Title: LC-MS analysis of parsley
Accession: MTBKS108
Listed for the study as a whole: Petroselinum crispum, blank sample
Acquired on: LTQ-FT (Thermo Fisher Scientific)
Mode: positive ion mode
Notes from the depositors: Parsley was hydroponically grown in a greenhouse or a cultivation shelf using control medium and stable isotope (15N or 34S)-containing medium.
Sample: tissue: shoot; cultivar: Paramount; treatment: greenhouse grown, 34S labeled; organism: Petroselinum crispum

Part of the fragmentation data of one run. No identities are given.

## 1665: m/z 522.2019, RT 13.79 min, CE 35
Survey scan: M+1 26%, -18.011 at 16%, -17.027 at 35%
ms2 <- data.frame(m_z = c(150.164, 162.944, 166.186, 270.115, 284.132, 289.050, 301.164, 302.181, 324.389, 325.039, 342.735, 360.331, 376.312, 394.233, 434.167, 447.233, 450.377, 477.362, 486.282, 487.079, 504.399, 505.256),
  I = c(7, 12, 10, 12, 19, 8, 4, 9, 18, 100, 43, 10, 11, 11, 22, 6, 25, 6, 51, 20, 65, 27))

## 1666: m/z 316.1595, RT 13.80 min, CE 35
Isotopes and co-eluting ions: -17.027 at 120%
ms2 <- data.frame(m_z = c(154.141, 156.069, 171.010, 172.187, 183.048, 199.991, 201.152, 203.815, 219.094, 225.841, 227.182, 241.045, 244.936, 252.002, 253.173, 255.981, 258.139, 272.196, 273.110, 274.136, 281.002, 286.167, 287.283, 288.357, 297.371, 298.329, 299.264, 307.699),
  I = c(24, 7, 11, 6, 5, 13, 10, 7, 5, 7, 8, 24, 12, 8, 12, 4, 8, 7, 15, 4, 12, 6, 43, 13, 100, 78, 19, 11))

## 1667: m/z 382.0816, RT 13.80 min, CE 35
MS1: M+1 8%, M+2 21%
ms2 <- data.frame(m_z = c(123.042, 200.998, 201.947, 219.016, 220.105, 232.252, 282.051, 286.036, 290.311, 298.801, 305.248, 307.885, 312.170, 338.227, 350.064, 363.215, 364.360),
  I = c(10, 85, 85, 100, 93, 6, 4, 31, 12, 9, 10, 6, 19, 27, 12, 39, 25))

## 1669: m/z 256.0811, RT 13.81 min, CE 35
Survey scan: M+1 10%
ms2 <- data.frame(m_z = c(123.907),
  I = c(100))

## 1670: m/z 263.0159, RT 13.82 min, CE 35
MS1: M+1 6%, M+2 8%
ms2 <- data.frame(m_z = c(99.020, 101.961, 126.913, 129.924, 132.863, 171.135, 172.876, 183.084, 188.194, 195.194, 203.061, 210.135, 216.065, 217.016, 219.155, 227.114, 228.028, 244.299, 245.127, 246.300),
  I = c(2, 3, 3, 9, 6, 2, 7, 5, 2, 6, 4, 5, 3, 24, 6, 2, 12, 12, 100, 8))

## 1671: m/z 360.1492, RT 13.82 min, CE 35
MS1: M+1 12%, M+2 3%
ms2 <- data.frame(m_z = c(158.050, 162.995, 198.156, 200.877, 219.195, 223.781, 228.092, 244.257, 288.129, 288.985, 299.217, 300.179, 306.963, 316.331, 324.100, 324.866, 331.337, 341.401, 342.208, 342.986),
  I = c(3, 8, 4, 2, 3, 3, 3, 4, 3, 15, 10, 3, 10, 2, 15, 100, 3, 43, 56, 76))

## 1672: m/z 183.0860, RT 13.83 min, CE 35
ms2 <- data.frame(m_z = c(68.892, 98.935, 111.000, 129.016, 146.951, 164.940),
  I = c(4, 3, 4, 10, 64, 100))

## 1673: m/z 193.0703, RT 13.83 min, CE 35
ms2 <- data.frame(m_z = c(75.968, 128.989, 139.040, 146.913, 156.082, 156.990, 164.131, 164.825, 174.106, 174.991),
  I = c(8, 11, 2, 100, 5, 47, 2, 9, 5, 15))

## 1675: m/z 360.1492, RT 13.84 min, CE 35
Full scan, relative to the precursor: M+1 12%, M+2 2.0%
ms2 <- data.frame(m_z = c(101.980, 105.996, 126.888, 165.973, 180.176, 182.021, 188.010, 198.203, 200.979, 202.174, 214.174, 219.261, 226.179, 255.044, 265.138, 272.321, 288.957, 299.240, 299.979, 306.038, 306.905, 314.108, 315.195, 316.159, 324.398, 325.115, 342.255, 342.960),
  I = c(3, 8, 10, 5, 8, 3, 6, 9, 11, 5, 10, 6, 9, 4, 12, 4, 5, 20, 7, 6, 21, 12, 7, 7, 57, 56, 74, 100))

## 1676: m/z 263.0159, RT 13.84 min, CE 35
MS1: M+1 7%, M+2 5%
ms2 <- data.frame(m_z = c(87.930, 123.056, 127.952, 129.124, 130.017, 133.126, 134.020, 134.920, 146.947, 153.804, 172.044, 181.920, 214.943, 216.141, 217.166, 218.077, 227.095, 227.888, 244.948),
  I = c(2, 4, 3, 2, 14, 2, 3, 2, 3, 3, 7, 3, 3, 11, 7, 2, 5, 5, 100))

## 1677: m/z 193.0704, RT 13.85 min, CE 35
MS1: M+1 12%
ms2 <- data.frame(m_z = c(75.998, 86.922, 95.115, 100.923, 128.926, 138.877, 144.084, 156.954, 162.971, 164.197, 164.877, 175.058, 175.916),
  I = c(15, 12, 2, 6, 55, 6, 4, 100, 2, 14, 25, 43, 2))

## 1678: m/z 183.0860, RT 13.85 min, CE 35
ms2 <- data.frame(m_z = c(68.974, 98.899, 110.976, 129.037, 147.042, 164.972),
  I = c(5, 2, 3, 10, 61, 100))

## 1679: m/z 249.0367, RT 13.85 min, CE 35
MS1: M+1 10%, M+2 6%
ms2 <- data.frame(m_z = c(84.874, 100.868, 120.034, 126.050, 130.130, 132.929, 144.080, 148.062, 173.038, 174.112, 186.217, 194.133, 203.011, 204.050, 204.900, 213.221, 230.240, 231.062, 232.104, 240.051),
  I = c(4, 7, 28, 2, 3, 3, 4, 3, 13, 3, 3, 2, 7, 5, 3, 3, 16, 100, 11, 2))

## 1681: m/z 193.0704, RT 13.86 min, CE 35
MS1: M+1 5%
ms2 <- data.frame(m_z = c(76.017, 86.978, 128.960, 146.909, 156.889, 174.211, 174.943),
  I = c(2, 4, 12, 100, 19, 2, 7))

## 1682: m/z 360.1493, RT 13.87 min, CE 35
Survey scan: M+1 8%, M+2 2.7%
ms2 <- data.frame(m_z = c(102.138, 106.933, 172.986, 177.970, 201.252, 204.090, 219.172, 228.140, 229.940, 245.163, 252.117, 257.309, 277.267, 280.305, 282.223, 288.309, 289.206, 297.851, 300.351, 306.913, 312.296, 325.053, 341.389, 342.278, 343.166, 345.112),
  I = c(3, 3, 3, 6, 4, 3, 6, 28, 2, 6, 5, 2, 3, 4, 2, 4, 3, 11, 2, 4, 2, 11, 100, 46, 10, 3))

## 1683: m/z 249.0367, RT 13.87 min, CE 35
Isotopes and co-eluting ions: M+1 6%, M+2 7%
ms2 <- data.frame(m_z = c(100.944, 101.913, 116.883, 119.992, 144.128, 148.074, 158.958, 170.051, 175.126, 186.226, 203.222, 206.160, 212.081, 213.085, 214.121, 230.047, 231.012, 232.076),
  I = c(5, 7, 2, 35, 3, 7, 7, 3, 3, 5, 3, 4, 9, 4, 4, 6, 100, 11))

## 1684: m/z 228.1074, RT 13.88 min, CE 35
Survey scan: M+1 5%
ms2 <- data.frame(m_z = c(175.987, 182.045, 192.939, 210.067, 210.790),
  I = c(3, 3, 100, 8, 14))

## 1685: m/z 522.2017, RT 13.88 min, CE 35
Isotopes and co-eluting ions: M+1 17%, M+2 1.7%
ms2 <- data.frame(m_z = c(271.205, 324.951, 340.132, 342.144, 342.934, 353.100, 360.214, 413.050, 432.296, 455.240, 496.896, 497.995, 503.923, 505.166),
  I = c(4, 94, 6, 26, 100, 3, 3, 2, 3, 3, 2, 4, 21, 23))

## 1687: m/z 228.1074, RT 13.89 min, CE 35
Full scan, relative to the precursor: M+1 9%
ms2 <- data.frame(m_z = c(182.181, 192.926, 211.103),
  I = c(4, 100, 9))

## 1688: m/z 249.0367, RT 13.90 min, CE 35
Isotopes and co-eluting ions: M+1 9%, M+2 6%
ms2 <- data.frame(m_z = c(73.945, 101.043, 102.047, 114.999, 120.029, 148.033, 202.224, 212.143, 213.102, 214.115, 230.974, 232.062),
  I = c(3, 3, 6, 2, 38, 11, 2, 7, 3, 3, 100, 11))

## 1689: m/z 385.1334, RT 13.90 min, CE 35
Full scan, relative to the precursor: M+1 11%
ms2 <- data.frame(m_z = c(147.032, 196.066, 204.228, 205.047, 221.960, 222.960, 239.242, 253.065, 256.136, 265.135, 271.227, 283.338, 305.240, 311.148, 312.974, 321.171, 324.315, 325.122, 327.156, 331.408, 335.046, 341.183, 343.320, 350.139, 352.401, 357.315, 366.206, 367.226),
  I = c(13, 8, 28, 25, 21, 30, 7, 31, 13, 17, 8, 22, 7, 26, 17, 8, 6, 10, 18, 7, 8, 16, 8, 26, 10, 32, 9, 100))

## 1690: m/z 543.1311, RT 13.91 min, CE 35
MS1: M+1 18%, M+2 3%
ms2 <- data.frame(m_z = c(363.156, 381.116),
  I = c(3, 100))

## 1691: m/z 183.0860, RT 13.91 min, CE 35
ms2 <- data.frame(m_z = c(68.919, 99.041, 111.021, 128.993, 147.028, 164.908),
  I = c(3, 3, 3, 11, 67, 100))

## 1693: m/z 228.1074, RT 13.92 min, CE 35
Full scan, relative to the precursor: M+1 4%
ms2 <- data.frame(m_z = c(150.121, 156.018, 164.207, 168.028, 182.129, 184.141, 193.057, 210.029, 210.944, 219.224),
  I = c(2, 2, 2, 2, 9, 2, 100, 24, 27, 2))

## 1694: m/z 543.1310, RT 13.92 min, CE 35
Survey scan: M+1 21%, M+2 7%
ms2 <- data.frame(m_z = c(363.005, 381.122),
  I = c(3, 100))

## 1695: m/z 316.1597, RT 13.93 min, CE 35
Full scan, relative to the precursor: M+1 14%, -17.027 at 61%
ms2 <- data.frame(m_z = c(136.062, 141.958, 154.072, 171.992, 187.201, 199.230, 200.150, 206.075, 219.143, 219.887, 252.059, 256.782, 257.822, 266.048, 267.246, 269.927, 273.206, 289.311, 298.162, 298.781),
  I = c(8, 3, 100, 3, 3, 5, 20, 3, 13, 9, 2, 2, 3, 4, 5, 17, 6, 2, 28, 34))

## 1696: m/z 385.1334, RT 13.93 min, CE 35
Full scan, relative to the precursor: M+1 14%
ms2 <- data.frame(m_z = c(110.895, 127.039, 162.175, 187.022, 192.984, 197.159, 205.120, 208.251, 222.871, 239.096, 242.281, 245.936, 252.008, 252.841, 262.182, 270.301, 314.208, 320.817, 322.235, 324.276, 325.166, 337.163, 356.285, 367.279),
  I = c(12, 11, 37, 9, 18, 16, 11, 9, 7, 12, 10, 9, 10, 37, 13, 10, 13, 24, 27, 23, 16, 11, 14, 100))

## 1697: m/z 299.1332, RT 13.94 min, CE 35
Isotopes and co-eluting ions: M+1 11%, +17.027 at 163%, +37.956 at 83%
ms2 <- data.frame(m_z = c(100.912, 102.090, 118.951, 127.847, 135.868, 136.927, 152.965, 161.985, 165.070, 200.148, 203.173, 211.187, 215.204, 226.995, 230.168, 237.297, 238.937, 242.024, 253.082, 257.310, 263.174, 264.132, 267.252, 269.244, 271.012, 281.226, 281.837, 284.060),
  I = c(10, 8, 8, 4, 4, 56, 4, 6, 5, 4, 16, 5, 8, 12, 5, 8, 35, 6, 16, 15, 10, 9, 12, 6, 5, 100, 12, 14))

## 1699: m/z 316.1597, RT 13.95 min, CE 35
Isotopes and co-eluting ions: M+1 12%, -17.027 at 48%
ms2 <- data.frame(m_z = c(107.997, 136.062, 137.116, 154.040, 177.111, 185.176, 186.130, 193.149, 200.110, 203.130, 210.955, 218.989, 236.205, 256.225, 257.052, 260.195, 270.039, 272.121, 280.114, 281.302, 291.935, 299.325, 306.967),
  I = c(5, 18, 8, 100, 3, 3, 3, 2, 30, 2, 6, 5, 2, 3, 3, 3, 23, 4, 16, 2, 4, 8, 3))

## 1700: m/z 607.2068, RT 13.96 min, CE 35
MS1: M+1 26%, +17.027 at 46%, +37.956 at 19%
ms2 <- data.frame(m_z = c(218.855, 260.059, 285.262, 299.257, 309.206, 316.125, 335.275, 351.219, 360.226, 362.193, 375.034, 391.257, 403.447, 409.363, 416.347, 425.122, 445.380, 474.940, 488.307, 545.438, 553.889, 561.180, 563.493, 571.451, 589.203),
  I = c(23, 18, 12, 10, 56, 8, 20, 32, 19, 37, 43, 22, 10, 26, 14, 20, 27, 61, 15, 24, 9, 8, 13, 12, 100))

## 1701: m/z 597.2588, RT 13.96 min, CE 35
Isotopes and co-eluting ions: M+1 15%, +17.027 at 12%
ms2 <- data.frame(m_z = c(215.086, 232.050, 302.130, 315.168, 332.881, 378.073, 399.059, 435.051, 447.364, 451.410, 463.315, 465.223, 468.200, 509.461, 525.273, 531.442, 560.419, 561.227, 579.418),
  I = c(8, 9, 11, 5, 5, 7, 14, 17, 21, 10, 8, 100, 12, 12, 10, 16, 6, 9, 46))

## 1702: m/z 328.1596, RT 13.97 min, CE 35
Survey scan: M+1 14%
ms2 <- data.frame(m_z = c(118.008, 148.082, 166.088, 195.880, 238.180, 310.273),
  I = c(18, 24, 100, 4, 5, 12))

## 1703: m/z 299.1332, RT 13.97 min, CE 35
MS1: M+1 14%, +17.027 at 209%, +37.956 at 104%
ms2 <- data.frame(m_z = c(100.929, 123.044, 130.029, 135.985, 137.018, 145.056, 195.856, 224.039, 252.913, 254.230, 255.122, 257.028, 258.092, 269.310, 281.159, 282.172, 284.234, 291.141, 297.125),
  I = c(6, 11, 31, 14, 100, 9, 20, 28, 25, 14, 67, 58, 32, 17, 53, 37, 13, 32, 18))

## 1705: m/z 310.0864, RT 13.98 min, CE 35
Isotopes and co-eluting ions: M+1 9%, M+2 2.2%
ms2 <- data.frame(m_z = c(145.964, 163.972, 180.977, 234.966, 292.075),
  I = c(2, 24, 100, 15, 6))

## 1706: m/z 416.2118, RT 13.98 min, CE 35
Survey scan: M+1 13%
ms2 <- data.frame(m_z = c(117.990, 119.039, 136.864, 253.169, 277.013, 295.122, 296.085, 298.177, 298.857, 327.234, 397.132, 398.219),
  I = c(25, 3, 100, 3, 3, 3, 2, 8, 29, 2, 2, 4))

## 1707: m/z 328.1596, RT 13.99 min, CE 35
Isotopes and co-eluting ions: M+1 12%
ms2 <- data.frame(m_z = c(148.018, 149.836, 166.091, 231.196, 265.815, 292.201, 299.324, 310.146, 311.086, 319.289),
  I = c(17, 3, 100, 3, 4, 2, 3, 34, 5, 3))

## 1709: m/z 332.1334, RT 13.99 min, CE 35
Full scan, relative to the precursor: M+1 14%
ms2 <- data.frame(m_z = c(108.005, 152.075, 170.007, 314.145),
  I = c(2, 6, 8, 100))

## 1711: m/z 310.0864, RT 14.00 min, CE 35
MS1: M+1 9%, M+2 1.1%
ms2 <- data.frame(m_z = c(146.020, 163.981, 180.931, 234.965, 292.090),
  I = c(2, 24, 100, 16, 6))

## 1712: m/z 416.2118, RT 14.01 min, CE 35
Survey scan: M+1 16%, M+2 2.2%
ms2 <- data.frame(m_z = c(118.000, 136.965, 298.192, 299.031, 370.406, 397.875),
  I = c(38, 100, 18, 25, 4, 9))

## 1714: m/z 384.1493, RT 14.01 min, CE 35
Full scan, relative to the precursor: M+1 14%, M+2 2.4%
ms2 <- data.frame(m_z = c(117.984, 156.128, 181.100, 186.054, 204.060, 215.232, 222.148, 234.877, 252.233, 257.751, 261.192, 264.010, 275.152, 295.051, 296.957, 314.214, 320.969, 324.182, 337.893, 342.164, 348.063, 366.276, 367.012, 384.150),
  I = c(81, 19, 21, 59, 100, 10, 67, 9, 11, 9, 30, 14, 18, 22, 11, 19, 8, 21, 16, 7, 59, 70, 30, 9))

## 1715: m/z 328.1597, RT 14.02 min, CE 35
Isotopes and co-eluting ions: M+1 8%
ms2 <- data.frame(m_z = c(124.027, 143.086, 148.020, 166.011, 167.073, 182.119, 193.884, 196.152, 207.814, 221.245, 231.097, 241.235, 271.059, 272.267, 282.099, 283.206, 284.322, 287.216, 292.108, 293.120, 299.342, 300.281, 310.223, 311.084, 313.328),
  I = c(3, 2, 20, 100, 6, 3, 2, 4, 5, 2, 8, 7, 2, 4, 6, 10, 4, 2, 4, 8, 7, 15, 59, 4, 9))

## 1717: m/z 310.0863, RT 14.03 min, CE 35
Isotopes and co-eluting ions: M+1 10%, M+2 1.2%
ms2 <- data.frame(m_z = c(145.904, 163.902, 180.947, 234.961, 292.061),
  I = c(3, 25, 100, 15, 5))

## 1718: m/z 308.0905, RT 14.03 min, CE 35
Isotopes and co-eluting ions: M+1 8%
ms2 <- data.frame(m_z = c(143.977, 161.927, 178.943, 232.975, 290.024),
  I = c(3, 27, 100, 16, 7))

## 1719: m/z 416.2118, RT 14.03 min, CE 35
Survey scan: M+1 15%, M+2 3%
ms2 <- data.frame(m_z = c(118.087, 133.152, 136.850, 147.886, 177.045, 244.956, 254.106, 283.082, 284.254, 287.152, 289.114, 294.987, 296.141, 299.327, 341.239, 372.190, 380.152, 398.122),
  I = c(39, 3, 100, 2, 5, 3, 8, 8, 5, 3, 2, 3, 4, 5, 3, 4, 2, 21))

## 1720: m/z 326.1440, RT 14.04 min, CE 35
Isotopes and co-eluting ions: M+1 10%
ms2 <- data.frame(m_z = c(97.984, 117.963, 129.995, 144.920, 148.006, 163.897, 180.079, 213.115, 236.942, 238.238, 251.317, 260.154, 262.889, 264.171, 268.184, 269.208, 270.194, 279.974, 298.264, 308.091, 309.136),
  I = c(3, 100, 2, 4, 8, 4, 3, 3, 2, 2, 2, 3, 5, 2, 6, 54, 11, 4, 15, 22, 6))

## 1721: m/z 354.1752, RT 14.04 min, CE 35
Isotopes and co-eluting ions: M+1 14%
ms2 <- data.frame(m_z = c(118.029, 130.074, 141.047, 146.085, 155.985, 164.011, 174.086, 181.000, 191.921, 198.877, 225.113, 226.049, 233.217, 237.244, 251.138, 254.198, 265.131, 279.112, 282.219, 287.931, 291.136, 306.017, 307.274, 309.045, 309.970, 326.387, 336.233, 337.402),
  I = c(9, 4, 4, 19, 22, 26, 100, 43, 27, 5, 6, 5, 3, 7, 6, 3, 3, 5, 4, 5, 3, 4, 3, 6, 6, 78, 15, 7))

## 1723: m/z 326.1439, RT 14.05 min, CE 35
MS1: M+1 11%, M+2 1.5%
ms2 <- data.frame(m_z = c(118.067, 129.982, 147.937, 153.967, 156.007, 163.044, 164.076, 180.989, 186.216, 194.230, 214.030, 237.877, 251.107, 264.077, 269.095, 270.210, 280.209, 282.106, 284.333, 290.090, 308.113),
  I = c(94, 3, 7, 4, 3, 7, 20, 7, 3, 6, 6, 6, 7, 12, 100, 26, 5, 11, 12, 16, 33))

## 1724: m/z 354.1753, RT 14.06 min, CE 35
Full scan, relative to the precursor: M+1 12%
ms2 <- data.frame(m_z = c(146.085, 156.057, 158.034, 164.012, 174.125, 181.056, 193.103, 206.963, 222.050, 229.241, 234.108, 238.110, 256.223, 264.084, 267.851, 277.914, 278.981, 293.050, 294.090, 300.356, 310.105, 312.363, 318.228, 319.119, 324.790, 326.390, 336.172, 345.221),
  I = c(4, 24, 4, 33, 100, 70, 3, 3, 3, 3, 2, 3, 2, 4, 3, 3, 2, 3, 7, 4, 19, 8, 6, 4, 3, 60, 33, 4))

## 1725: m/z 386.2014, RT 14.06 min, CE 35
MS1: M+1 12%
ms2 <- data.frame(m_z = c(117.983, 134.094, 176.205, 179.027, 189.816, 212.029, 224.017, 250.904, 265.138, 283.355, 284.988, 288.950, 296.036, 299.242, 324.324, 328.869, 350.379, 358.700, 368.065, 368.827),
  I = c(100, 2, 2, 5, 3, 2, 14, 5, 5, 3, 2, 2, 5, 10, 3, 6, 8, 3, 12, 11))

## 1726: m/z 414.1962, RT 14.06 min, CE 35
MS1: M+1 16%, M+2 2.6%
ms2 <- data.frame(m_z = c(124.004, 129.105, 140.074, 156.137, 168.048, 197.234, 198.228, 199.162, 208.189, 214.241, 216.067, 233.142, 234.105, 240.228, 252.043, 263.079, 266.130, 276.194, 291.147, 293.109, 340.700, 350.231, 353.030, 366.322, 369.081, 378.733, 385.269, 395.801),
  I = c(9, 8, 7, 5, 8, 5, 13, 7, 10, 8, 52, 8, 89, 14, 12, 19, 8, 16, 5, 11, 20, 12, 13, 5, 11, 25, 10, 100))

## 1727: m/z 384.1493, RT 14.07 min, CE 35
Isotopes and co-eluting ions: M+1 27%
ms2 <- data.frame(m_z = c(156.136, 157.181, 158.068, 170.957, 171.868, 185.940, 213.141, 221.984, 243.183, 251.203, 261.229, 271.270, 279.852, 283.295, 288.208, 295.071, 297.365, 302.185, 336.380, 340.090, 347.391, 348.268, 366.292, 374.735),
  I = c(33, 10, 12, 12, 6, 39, 5, 57, 14, 8, 24, 15, 6, 7, 6, 36, 5, 9, 5, 20, 15, 12, 100, 10))
